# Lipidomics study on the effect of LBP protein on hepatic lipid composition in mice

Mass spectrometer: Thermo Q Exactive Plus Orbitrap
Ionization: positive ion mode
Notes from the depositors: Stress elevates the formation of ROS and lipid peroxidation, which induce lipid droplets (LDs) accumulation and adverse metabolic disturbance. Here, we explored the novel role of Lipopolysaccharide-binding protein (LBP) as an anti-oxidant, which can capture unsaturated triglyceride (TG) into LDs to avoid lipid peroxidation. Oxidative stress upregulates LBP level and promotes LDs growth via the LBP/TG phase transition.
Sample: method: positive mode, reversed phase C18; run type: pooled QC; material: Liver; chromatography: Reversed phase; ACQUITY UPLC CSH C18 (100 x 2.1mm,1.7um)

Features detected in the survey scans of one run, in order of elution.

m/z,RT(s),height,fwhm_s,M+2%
315.7919,1086,2.0e6,5,-
316.0425,1086,2.0e6,5,-
1299.1161,1086,1.1e6,12,-
968.8581,1086,1.0e6,28,-
922.9150,1087,2.8e6,4,-
1044.9880,1087,2.0e6,8,-
301.2271,1087,1.6e6,8,-
1273.1023,1087,1.4e6,5,-
1075.9419,1087,8.9e5,9,-
1098.0244,1089,1.1e7,5,14
1071.0080,1089,9.0e6,5,-
266.7342,1089,1.6e6,5,-
821.7131,1089,9.5e5,14,-
1173.0497,1090,2.4e6,5,-
1059.0046,1091,1.8e6,5,-
1199.0650,1091,1.2e6,5,-
1111.0358,1092,8.3e6,5,35
1085.0196,1092,5.2e6,5,-
1150.0526,1092,1.9e6,8,-
1329.2315,1094,3.8e6,8,-
1123.0147,1095,6.4e6,4,-
1177.0632,1095,5.8e6,5,-
266.7342,1095,2.6e6,5,-
1163.0479,1095,2.3e6,5,-
266.9849,1095,2.0e6,6,-
301.2305,1095,1.4e6,9,-
287.7574,1095,1.2e6,8,-
1120.9955,1095,1.2e6,8,-
288.0083,1095,9.3e5,8,-
1073.0189,1096,5.5e6,6,29
1314.2219,1096,3.0e6,4,-
333.0577,1096,2.1e6,4,-
332.8071,1096,1.9e6,4,-
1209.1447,1096,1.8e6,5,-
1183.1283,1096,1.4e6,5,-
1179.0756,1098,8.4e6,5,33
1096.9876,1098,5.8e6,6,-
1077.9564,1098,2.8e6,5,-
1201.0809,1098,1.2e6,11,69
1080.9669,1100,3.5e6,6,32
1113.0509,1101,5.3e6,6,33
1139.0683,1101,5.0e6,4,35
1087.0353,1101,2.6e6,5,-
1397.2928,1103,1.4e6,4,-
1165.0630,1104,3.6e6,14,44
1120.9989,1104,1.7e6,4,-
1205.1056,1104,1.2e6,10,-
1153.0831,1105,1.6e7,4,37
1179.0806,1105,1.2e7,5,40
1101.0504,1105,1.1e7,5,31
1077.9556,1105,1.4e6,5,-
1211.1597,1105,1.4e6,5,40
1075.0345,1105,1.4e6,7,-
942.8470,1108,2.2e6,56,-
919.8492,1108,2.0e6,163,-
972.8914,1108,9.1e5,56,-
1141.0815,1109,3.5e6,5,36
1167.0970,1109,2.5e6,5,-
1115.0656,1109,2.2e6,6,-
892.8307,1109,1.9e6,158,-
1155.0975,1113,1.0e7,5,37
1181.1130,1113,7.2e6,5,43
1129.0818,1113,7.0e6,5,34
217.1067,1113,8.5e5,170,-
1467.3719,1114,6.8e6,5,69
1207.1263,1114,1.9e6,8,-
1103.0666,1114,1.0e6,7,-
1321.1723,1114,9.7e5,8,47
1169.1124,1117,1.8e6,7,45
1144.1017,1117,9.4e5,8,-
1195.1295,1118,1.5e6,7,-
1183.1276,1121,4.6e6,5,36
1157.1120,1121,2.9e6,5,-
1209.1445,1122,3.5e6,7,-
1235.1590,1122,1.3e6,5,-
893.8346,1122,1.2e6,157,-
1197.1423,1125,1.0e6,8,24
638.5715,1128,1.5e6,177,-
878.8921,1128,8.6e5,11,-
758.5683,1129,9.5e6,5,-
782.5677,1129,5.8e6,5,29
786.5987,1129,4.4e6,5,-
760.5821,1129,4.2e6,5,-
810.5993,1129,4.0e6,5,17
764.5219,1129,3.4e6,5,-
636.5557,1129,2.9e6,188,-
610.5400,1129,2.9e6,180,-
918.8468,1129,2.9e6,158,-
807.5710,1129,2.8e6,5,21
834.5995,1129,2.6e6,5,-
764.5730,1129,2.6e6,180,-
634.5401,1129,2.5e6,178,-
1389.2875,1129,2.4e6,5,64
821.7414,1129,2.4e6,48,-
1505.3513,1129,1.9e6,4,67
1211.1593,1129,1.9e6,6,47
769.5552,1129,1.7e6,5,-
793.5553,1129,1.0e6,5,-
750.5579,1129,9.3e5,177,-
971.8808,1129,9.3e5,18,-
